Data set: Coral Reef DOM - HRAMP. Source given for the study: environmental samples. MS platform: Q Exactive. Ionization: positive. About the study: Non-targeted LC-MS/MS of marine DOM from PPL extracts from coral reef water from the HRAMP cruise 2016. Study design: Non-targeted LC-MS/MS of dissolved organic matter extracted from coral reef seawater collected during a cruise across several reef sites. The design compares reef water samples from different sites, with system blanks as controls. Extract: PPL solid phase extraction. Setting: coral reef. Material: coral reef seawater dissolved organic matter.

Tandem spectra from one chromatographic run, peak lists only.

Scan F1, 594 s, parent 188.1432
vs [over 50%]: m/z 188.1434
s [15 to 50%]: m/z 132.0808, 146.0964
w [up to 4%]: m/z 106.0652, 117.0575, 118.0653, 130.0651, 144.0808, 145.0886, 158.0965, 159.1044, 160.1122, 173.0835, 173.1197

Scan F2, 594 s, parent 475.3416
vs [over 50%]: m/z 81.0701, 109.1013, 113.0962, 223.1329
s [15 to 50%]: m/z 95.0854, 107.0857, 119.0855, 121.1013, 123.1169, 127.1117, 133.1012, 135.1168, 159.1170, 277.1789

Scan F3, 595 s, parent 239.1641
vs [over 50%]: m/z 81.0701, 95.0856, 105.0700, 119.0856, 147.0804, 147.1169, 189.1275, 207.1381, 239.1630
s [15 to 50%]: m/z 97.0649, 123.0803, 161.1328, 165.0912, 179.1430

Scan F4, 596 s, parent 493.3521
vs [over 50%]: m/z 109.1013, 241.1439
s [15 to 50%]: m/z 81.0701, 93.0700, 95.0856, 107.0857, 113.0960, 121.1012, 123.1166, 127.1118, 133.1012, 159.1168, 177.1276, 223.1328

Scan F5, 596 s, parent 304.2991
vs [over 50%]: m/z 304.2991
s [15 to 50%]: m/z 91.0542, 212.2371

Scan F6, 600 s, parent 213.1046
vs [over 50%]: m/z 156.0390, 157.0425, 213.1042
w [up to 4%]: m/z 120.0764, 145.0429

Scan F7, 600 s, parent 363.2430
vs [over 50%]: m/z 307.1799
s [15 to 50%]: m/z 160.1122, 188.1070, 363.2445
w [up to 4%]: m/z 289.1693

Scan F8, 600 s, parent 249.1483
vs [over 50%]: m/z 175.1118, 249.1484
s [15 to 50%]: m/z 189.1274
m [4 to 15%]: m/z 105.0699, 119.0855, 133.1012, 147.1168, 149.0963, 161.0962, 217.1225
w [up to 4%]: m/z 107.0856, 136.0884, 157.1014, 171.1170

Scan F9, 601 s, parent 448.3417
vs [over 50%]: m/z 112.1121, 448.3421
s [15 to 50%]: m/z 430.3317
m [4 to 15%]: m/z 107.0856, 412.3209
w [up to 4%]: m/z 95.0855, 164.1433, 248.2002, 266.2116

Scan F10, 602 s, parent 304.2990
vs [over 50%]: m/z 304.2993
s [15 to 50%]: m/z 91.0543, 212.2373

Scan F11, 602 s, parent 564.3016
vs [over 50%]: m/z 201.1121
s [15 to 50%]: m/z 111.0441, 387.2015
m [4 to 15%]: m/z 115.0754, 129.0546, 143.0704, 169.0860
w [up to 4%]: m/z 83.0493, 161.0810, 227.1278

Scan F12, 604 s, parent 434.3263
vs [over 50%]: m/z 112.1121, 434.3268
s [15 to 50%]: m/z 416.3161
m [4 to 15%]: m/z 93.0700, 398.3055
w [up to 4%]: m/z 164.1434, 177.1275, 266.2117

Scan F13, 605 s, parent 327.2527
vs [over 50%]: m/z 85.1013, 95.0856, 113.0961, 121.1012, 139.1118, 277.2159
s [15 to 50%]: m/z 81.0700, 93.0699, 149.0963, 165.1274, 183.1382, 295.2264, 309.1483, 309.2419

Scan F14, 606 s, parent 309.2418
vs [over 50%]: m/z 277.2156
s [15 to 50%]: m/z 81.0702, 93.0699, 95.0855, 99.0805, 107.0856, 109.1010, 121.1011, 135.1167, 151.1118, 165.1272, 309.2399
m [4 to 15%]: m/z 85.1013, 133.1010

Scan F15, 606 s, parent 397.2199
vs [over 50%]: m/z 379.3141, 397.2209
m [4 to 15%]: m/z 95.0856
w [up to 4%]: m/z 81.0701, 89.0597, 97.0648, 107.0856, 109.1014, 119.0861, 121.1012, 145.0426, 159.1165, 305.2096, 382.1649

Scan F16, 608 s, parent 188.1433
vs [over 50%]: m/z 188.1433
s [15 to 50%]: m/z 146.0964
m [4 to 15%]: m/z 130.0651, 132.0807, 144.0808, 145.0886
w [up to 4%]: m/z 106.0653, 117.0575, 118.0651, 158.0964, 159.1042, 160.1122, 173.0835, 173.1198

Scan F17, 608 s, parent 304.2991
vs [over 50%]: m/z 304.2993
s [15 to 50%]: m/z 91.0543, 212.2373

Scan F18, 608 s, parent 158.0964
vs [over 50%]: m/z 158.0966
m [4 to 15%]: m/z 102.0914, 143.0730
w [up to 4%]: m/z 95.0856

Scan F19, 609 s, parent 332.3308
vs [over 50%]: m/z 119.0856, 332.3320
s [15 to 50%]: m/z 212.2374
m [4 to 15%]: m/z 91.0543
w [up to 4%]: m/z 117.0700, 136.1121

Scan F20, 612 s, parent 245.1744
vs [over 50%]: m/z 135.1168, 153.1274, 231.1591
s [15 to 50%]: m/z 93.0699, 97.0649, 107.0855, 163.1119
m [4 to 15%]: m/z 81.0700, 83.0856, 95.0855, 111.0802, 121.1012, 145.1011, 185.1535

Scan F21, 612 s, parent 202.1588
vs [over 50%]: m/z 202.1590
s [15 to 50%]: m/z 146.0966, 160.1121
m [4 to 15%]: m/z 132.0808
w [up to 4%]: m/z 106.0651, 118.0647, 131.0730, 144.0815, 158.0961, 159.1043, 172.1109, 173.1201

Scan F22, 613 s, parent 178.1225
vs [over 50%]: m/z 178.1225
s [15 to 50%]: m/z 119.0492
m [4 to 15%]: m/z 91.0542
w [up to 4%]: m/z 88.0215

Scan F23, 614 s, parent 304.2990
vs [over 50%]: m/z 304.2992
s [15 to 50%]: m/z 91.0543, 212.2372

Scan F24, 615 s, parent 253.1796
vs [over 50%]: m/z 119.0856, 147.0805, 161.1326, 203.1432, 221.1537, 253.1796
s [15 to 50%]: m/z 81.0701, 93.0699, 95.0856, 105.0699, 107.0855, 133.1012, 165.0911, 193.1587

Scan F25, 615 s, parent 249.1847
vs [over 50%]: m/z 161.0961
s [15 to 50%]: m/z 118.0776, 150.0676, 160.1247, 176.1196
m [4 to 15%]: m/z 133.0648, 133.1011, 249.1848
w [up to 4%]: m/z 79.0544, 117.0698, 145.1010

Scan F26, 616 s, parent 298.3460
vs [over 50%]: m/z 298.3463
s [15 to 50%]: m/z 199.9892, 200.9926, 257.0551
m [4 to 15%]: m/z 256.0518
w [up to 4%]: m/z 119.0733, 120.0767, 158.1904, 176.1394, 186.2216

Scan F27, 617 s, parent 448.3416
vs [over 50%]: m/z 112.1121, 448.3424
s [15 to 50%]: m/z 430.3316
m [4 to 15%]: m/z 412.3220
w [up to 4%]: m/z 81.0701, 95.0856, 107.0853, 164.1434, 191.1429, 266.2112

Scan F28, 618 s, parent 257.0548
vs [over 50%]: m/z 199.9892, 200.9926, 257.0551
m [4 to 15%]: m/z 120.0763, 176.1391
w [up to 4%]: m/z 119.0737

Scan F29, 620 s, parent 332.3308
vs [over 50%]: m/z 332.3310
s [15 to 50%]: m/z 91.0543, 240.2686
m [4 to 15%]: m/z 119.0856
w [up to 4%]: m/z 212.2374, 276.1010

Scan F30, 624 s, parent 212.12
vs [over 50%]: m/z 128.0262
s [15 to 50%]: m/z 85.1013
m [4 to 15%]: m/z 212.1199
w [up to 4%]: m/z 93.0574, 174.1192

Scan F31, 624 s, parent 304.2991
vs [over 50%]: m/z 304.2994
s [15 to 50%]: m/z 91.0543, 212.2374

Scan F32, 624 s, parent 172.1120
vs [over 50%]: m/z 130.0612
s [15 to 50%]: m/z 172.1119
m [4 to 15%]: m/z 157.0886
w [up to 4%]: m/z 88.0758, 89.0710, 101.1156, 109.1012, 113.0348, 113.0709

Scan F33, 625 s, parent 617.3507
vs [over 50%]: m/z 617.3520
s [15 to 50%]: m/z 441.2441
m [4 to 15%]: m/z 95.0493, 218.1901, 413.2146
w [up to 4%]: m/z 93.0692, 167.0679, 240.2787, 347.9627, 384.3757, 406.6878

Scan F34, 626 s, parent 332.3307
vs [over 50%]: m/z 332.3311
s [15 to 50%]: m/z 91.0543, 240.2687
m [4 to 15%]: m/z 119.0856
w [up to 4%]: m/z 212.2375

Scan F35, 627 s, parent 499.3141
vs [over 50%]: m/z 101.0711
m [4 to 15%]: m/z 90.9767, 158.9643, 226.9516
w [up to 4%]: m/z 299.1614, 399.2516

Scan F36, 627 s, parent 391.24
vs [over 50%]: m/z 149.0236, 317.2068
s [15 to 50%]: m/z 190.1226, 327.1934, 359.2183
m [4 to 15%]: m/z 158.0967, 167.0344, 218.1186, 331.1819
w [up to 4%]: m/z 81.0700, 93.0701, 95.0856, 119.0858, 121.1015

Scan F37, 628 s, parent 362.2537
vs [over 50%]: m/z 111.0441, 143.0703
s [15 to 50%]: m/z 101.0598, 115.0754, 129.0547, 135.1169, 153.1274, 161.0809, 185.1538, 281.1747, 331.2115
m [4 to 15%]: m/z 83.0493, 97.0649, 147.0653

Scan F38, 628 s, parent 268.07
vs [over 50%]: m/z 90.9768, 197.9913
s [15 to 50%]: m/z 158.9646, 268.0693
m [4 to 15%]: m/z 83.0860, 97.1013, 98.9843
w [up to 4%]: m/z 83.0184, 85.0646, 92.0580, 109.1011, 148.1334, 162.9119, 253.1575

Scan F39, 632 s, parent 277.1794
vs [over 50%]: m/z 203.1432, 277.1792
s [15 to 50%]: m/z 161.0962, 217.1591, 221.1175
m [4 to 15%]: m/z 97.0649, 105.0700, 119.0858, 133.1010, 135.0804, 143.0856, 147.0804, 179.1066, 245.1537

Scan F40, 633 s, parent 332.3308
vs [over 50%]: m/z 332.3310
s [15 to 50%]: m/z 91.0543, 240.2687
m [4 to 15%]: m/z 119.0856
w [up to 4%]: m/z 149.0601, 212.2370, 291.2268

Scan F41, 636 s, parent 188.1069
vs [over 50%]: m/z 160.1120
m [4 to 15%]: m/z 118.0649, 145.0884, 188.1066
w [up to 4%]: m/z 144.0806

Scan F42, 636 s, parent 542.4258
vs [over 50%]: m/z 89.0597, 133.0859
s [15 to 50%]: m/z 85.1013, 177.1122
m [4 to 15%]: m/z 87.0440, 117.0913, 221.1382, 243.2320, 287.2563, 371.2282, 525.3983
w [up to 4%]: m/z 155.1793, 283.1741, 447.3438

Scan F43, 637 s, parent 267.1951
vs [over 50%]: m/z 95.0856, 98.9842, 217.1953, 235.2056
s [15 to 50%]: m/z 81.0701, 83.0857, 97.1013, 109.1012, 119.0855, 121.1010, 123.1169, 133.1011, 135.1170, 147.1170

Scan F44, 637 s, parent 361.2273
vs [over 50%]: m/z 160.1122, 188.1069, 361.2276
m [4 to 15%]: m/z 346.2005
w [up to 4%]: m/z 118.0651, 331.1799

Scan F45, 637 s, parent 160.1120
vs [over 50%]: m/z 160.1122
s [15 to 50%]: m/z 145.0887
m [4 to 15%]: m/z 118.0652
w [up to 4%]: m/z 91.0544, 130.0650, 131.0730, 132.0810, 143.0856, 144.0808

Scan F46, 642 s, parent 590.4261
vs [over 50%]: m/z 89.0598, 133.0859
s [15 to 50%]: m/z 85.1014, 121.0647, 177.1120, 247.2055, 291.2318, 460.3284, 461.3307
m [4 to 15%]: m/z 87.0442, 135.0809, 147.0806, 165.0911, 573.3993

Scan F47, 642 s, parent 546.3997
vs [over 50%]: m/z 89.0598, 133.0860
s [15 to 50%]: m/z 85.1013, 121.0647, 165.0910, 177.1123, 209.1169, 247.2056, 291.2318, 403.2341, 529.3719
m [4 to 15%]: m/z 87.0441, 147.0805, 149.0959

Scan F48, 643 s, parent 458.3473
vs [over 50%]: m/z 89.0598, 121.0648, 133.0859, 315.1800
s [15 to 50%]: m/z 85.1013, 165.0911, 209.1174, 247.2055, 291.2314, 441.3215
m [4 to 15%]: m/z 147.0807, 176.1435, 177.1121, 282.8603

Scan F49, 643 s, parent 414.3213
vs [over 50%]: m/z 121.0648, 271.1538
s [15 to 50%]: m/z 85.1013, 89.0598, 133.0859, 165.0911
m [4 to 15%]: m/z 93.0699, 147.0805, 177.1124, 209.1173, 247.2053, 291.2313, 346.2413, 397.2959

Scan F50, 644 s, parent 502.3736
vs [over 50%]: m/z 89.0598, 121.0648, 133.0858, 165.0910, 359.2068
s [15 to 50%]: m/z 85.1012, 177.1119, 209.1172, 247.2057, 291.2316, 485.3476
m [4 to 15%]: m/z 147.0802, 149.0963, 357.1451

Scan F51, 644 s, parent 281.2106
vs [over 50%]: m/z 81.0701, 93.0700, 95.0856, 107.0855, 119.0856, 133.1011, 189.1638, 249.1848
s [15 to 50%]: m/z 105.0700, 121.1012, 147.1168, 161.0962, 231.1745, 281.2108

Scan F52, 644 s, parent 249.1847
vs [over 50%]: m/z 249.1848
s [15 to 50%]: m/z 81.0700, 93.0699, 95.0856, 105.0699, 107.0856, 119.0855, 121.1012, 133.1012, 147.0804, 147.1168, 161.0961, 189.1638, 231.1745

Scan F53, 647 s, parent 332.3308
vs [over 50%]: m/z 332.3309
s [15 to 50%]: m/z 91.0543, 240.2686
m [4 to 15%]: m/z 119.0856
w [up to 4%]: m/z 149.0599

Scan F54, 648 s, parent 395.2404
vs [over 50%]: m/z 395.2390
m [4 to 15%]: m/z 194.0732, 222.0682
w [up to 4%]: m/z 365.1432

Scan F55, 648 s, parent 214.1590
vs [over 50%]: m/z 173.1199, 214.1590
m [4 to 15%]: m/z 152.0965, 158.0965, 171.1043, 172.1121, 184.1120, 199.1354
w [up to 4%]: m/z 144.0807, 145.0887, 187.1354, 198.1275

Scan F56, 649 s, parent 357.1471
vs [over 50%]: m/z 327.1493, 357.1473
s [15 to 50%]: m/z 342.1736
m [4 to 15%]: m/z 83.0858, 316.1932, 339.2277
w [up to 4%]: m/z 81.0702, 95.0856, 109.1016, 119.0858, 162.9979, 296.2942, 327.1879, 342.2108

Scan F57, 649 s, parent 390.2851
vs [over 50%]: m/z 111.0442, 143.0704, 161.0811
s [15 to 50%]: m/z 101.0598, 115.0755, 129.0547, 181.1588
m [4 to 15%]: m/z 83.0494, 97.0649, 147.0654, 163.1484, 213.1852, 309.2061, 359.2430

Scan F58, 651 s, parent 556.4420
vs [over 50%]: m/z 89.0598, 133.0860
s [15 to 50%]: m/z 85.1013, 177.1122
m [4 to 15%]: m/z 87.0442, 97.1015, 117.0909, 221.1382, 257.2474, 301.2738, 371.2285, 447.3483, 539.4160
w [up to 4%]: m/z 111.1170

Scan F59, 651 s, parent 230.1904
vs [over 50%]: m/z 174.1279
s [15 to 50%]: m/z 160.1123, 230.1905
m [4 to 15%]: m/z 132.0809

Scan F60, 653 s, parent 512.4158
vs [over 50%]: m/z 89.0598, 133.0860
s [15 to 50%]: m/z 85.1013, 177.1122
m [4 to 15%]: m/z 117.0911, 257.2477, 301.2737, 327.2011, 495.3896
w [up to 4%]: m/z 87.0442, 97.1014, 169.1949, 221.1387, 447.3473

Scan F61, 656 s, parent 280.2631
vs [over 50%]: m/z 81.0701, 83.0857, 95.0856, 109.1013, 245.2264, 263.2368, 280.2631
s [15 to 50%]: m/z 97.1013, 121.1012, 123.1169, 133.1012, 135.1168, 147.1169, 161.1327

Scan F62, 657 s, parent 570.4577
vs [over 50%]: m/z 89.0598, 133.0860
s [15 to 50%]: m/z 85.1014, 177.1124, 371.2273
m [4 to 15%]: m/z 87.0441, 99.1170, 117.0910, 221.1387, 447.3478, 553.4323
w [up to 4%]: m/z 97.1011, 283.1755, 327.2005

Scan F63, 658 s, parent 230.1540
vs [over 50%]: m/z 202.1591
s [15 to 50%]: m/z 160.1123, 230.1548
m [4 to 15%]: m/z 187.1357
w [up to 4%]: m/z 118.0652, 144.0809, 158.0966, 159.1045

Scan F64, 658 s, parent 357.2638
vs [over 50%]: m/z 111.0441, 115.0754, 143.0704
s [15 to 50%]: m/z 95.0855, 129.0546, 161.0811
m [4 to 15%]: m/z 81.0701, 83.0494, 83.0857, 97.0648, 101.0597, 109.1015, 275.2009, 325.2378

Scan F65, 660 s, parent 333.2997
vs [over 50%]: m/z 89.0599, 151.0966
s [15 to 50%]: m/z 85.1014, 133.0861
m [4 to 15%]: m/z 91.0542, 107.0703

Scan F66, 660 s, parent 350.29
vs [over 50%]: m/z 89.0598, 151.0967
s [15 to 50%]: m/z 85.1014, 133.0860
m [4 to 15%]: m/z 107.0703, 179.0916, 333.3000
w [up to 4%]: m/z 117.0548, 305.2679

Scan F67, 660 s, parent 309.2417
vs [over 50%]: m/z 277.2159
s [15 to 50%]: m/z 81.0701, 93.0702, 95.0856, 107.0856, 109.1013, 119.0856, 121.1012, 133.1013, 135.1169, 147.1172, 151.1124, 161.1327, 231.2112

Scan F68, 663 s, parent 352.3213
vs [over 50%]: m/z 95.0856, 335.2943
s [15 to 50%]: m/z 81.0701, 83.0857, 93.0700, 109.1013, 123.1169, 317.2843, 320.2305, 352.3212
m [4 to 15%]: m/z 97.1012, 107.0856, 121.1012, 135.1168

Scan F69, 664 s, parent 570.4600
vs [over 50%]: m/z 89.0599, 133.0860
s [15 to 50%]: m/z 85.1014, 177.1124
m [4 to 15%]: m/z 87.0443, 97.1013, 117.0911, 271.2639, 371.2276, 553.4318
w [up to 4%]: m/z 131.0338, 221.1382, 315.2888, 447.3452

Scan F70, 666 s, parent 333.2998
vs [over 50%]: m/z 89.0598, 151.0968
s [15 to 50%]: m/z 85.1014, 133.0859
m [4 to 15%]: m/z 107.0703
w [up to 4%]: m/z 95.0859, 149.1322, 254.0803, 301.2156, 315.2324

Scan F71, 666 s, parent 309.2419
vs [over 50%]: m/z 95.0856, 277.2160
s [15 to 50%]: m/z 81.0701, 93.0701, 105.0701, 107.0857, 109.1012, 119.0857, 121.1013, 133.1013, 147.1169, 217.1956, 259.2057, 309.2411

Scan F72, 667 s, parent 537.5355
vs [over 50%]: m/z 282.2789
s [15 to 50%]: m/z 281.2949, 299.3051
m [4 to 15%]: m/z 537.5360

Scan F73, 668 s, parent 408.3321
vs [over 50%]: m/z 89.0598, 195.1228
s [15 to 50%]: m/z 85.1014, 133.0860, 363.3111
m [4 to 15%]: m/z 107.0703, 117.0546, 151.0971, 177.1124, 223.1180
w [up to 4%]: m/z 97.1011, 111.1169, 205.1073, 257.2471

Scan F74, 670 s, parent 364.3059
vs [over 50%]: m/z 89.0599, 151.0967
s [15 to 50%]: m/z 85.1015, 117.0548, 133.0860, 179.0918, 319.2838
m [4 to 15%]: m/z 98.9843, 107.0706, 161.0808, 347.2799
w [up to 4%]: m/z 97.1013, 257.2486

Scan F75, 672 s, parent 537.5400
vs [over 50%]: m/z 282.2790
s [15 to 50%]: m/z 281.2949, 299.3052
m [4 to 15%]: m/z 91.0575, 285.0093, 355.0704, 537.5353
w [up to 4%]: m/z 223.0640, 225.0430, 299.0617

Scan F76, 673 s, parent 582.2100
vs [over 50%]: m/z 282.2789
s [15 to 50%]: m/z 281.2948, 299.3051, 537.5357

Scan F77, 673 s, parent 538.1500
vs [over 50%]: m/z 282.2775, 283.2823
s [15 to 50%]: m/z 281.2949, 299.3054
m [4 to 15%]: m/z 300.3087

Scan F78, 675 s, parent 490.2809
vs [over 50%]: m/z 202.9621, 220.9731
s [15 to 50%]: m/z 333.0976, 445.2237
m [4 to 15%]: m/z 315.0888
w [up to 4%]: m/z 235.1294

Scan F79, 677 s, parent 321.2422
vs [over 50%]: m/z 321.2425
s [15 to 50%]: m/z 109.0649, 165.1276, 265.1798, 289.2159
m [4 to 15%]: m/z 81.0702, 93.0700, 95.0856, 97.0648, 107.0857, 119.0855, 121.1013, 137.0961, 191.1433

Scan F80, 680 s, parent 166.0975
vs [over 50%]: m/z 124.0870
s [15 to 50%]: m/z 166.0976
m [4 to 15%]: m/z 84.0446, 125.0710, 149.0711
w [up to 4%]: m/z 121.0760, 148.0869

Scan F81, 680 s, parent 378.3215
vs [over 50%]: m/z 89.0599, 151.0968
s [15 to 50%]: m/z 85.1014, 133.0859, 179.0915, 333.3006
m [4 to 15%]: m/z 107.0702, 117.0549, 156.1381, 161.0812, 361.2961
w [up to 4%]: m/z 83.0856, 157.1419, 183.2102

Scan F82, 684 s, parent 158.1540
vs [over 50%]: m/z 158.1542
s [15 to 50%]: m/z 102.0915
w [up to 4%]: m/z 99.0805, 116.1071

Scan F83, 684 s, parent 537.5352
vs [over 50%]: m/z 282.2789
s [15 to 50%]: m/z 281.2948, 299.3052
m [4 to 15%]: m/z 537.5350

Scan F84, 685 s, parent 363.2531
vs [over 50%]: m/z 149.0235
m [4 to 15%]: m/z 99.1168

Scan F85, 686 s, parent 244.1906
vs [over 50%]: m/z 81.0701, 97.1013, 163.1482, 181.1589
s [15 to 50%]: m/z 83.0857, 95.0856, 107.0856, 121.1012, 226.1805
m [4 to 15%]: m/z 93.0700, 97.0650, 111.0807, 198.1854, 244.1889

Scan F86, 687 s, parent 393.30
vs [over 50%]: m/z 116.0529, 172.1156
s [15 to 50%]: m/z 204.0878
m [4 to 15%]: m/z 361.2747
w [up to 4%]: m/z 89.0422, 156.1391, 177.0624

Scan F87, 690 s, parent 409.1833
vs [over 50%]: m/z 116.0529, 172.1156
s [15 to 50%]: m/z 204.0877
m [4 to 15%]: m/z 89.0421
w [up to 4%]: m/z 128.1434

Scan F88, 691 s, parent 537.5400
vs [over 50%]: m/z 282.2789
s [15 to 50%]: m/z 281.2948, 299.3051
m [4 to 15%]: m/z 537.5352

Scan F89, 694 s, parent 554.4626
vs [over 50%]: m/z 89.0599, 133.0861
s [15 to 50%]: m/z 85.1015, 177.1124
m [4 to 15%]: m/z 299.2937, 327.2010, 537.4335
w [up to 4%]: m/z 97.1013, 107.9670, 111.1170, 117.0910, 174.1275, 343.3203, 447.3434

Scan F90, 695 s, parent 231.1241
vs [over 50%]: m/z 231.1240
s [15 to 50%]: m/z 149.0713
m [4 to 15%]: m/z 190.0976
w [up to 4%]: m/z 84.0443, 104.0082, 107.0604, 147.0916, 148.0877, 173.0712, 189.1142, 213.1231, 214.0966

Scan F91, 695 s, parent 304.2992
vs [over 50%]: m/z 304.2995
s [15 to 50%]: m/z 91.0543, 212.2375
m [4 to 15%]: m/z 101.0709
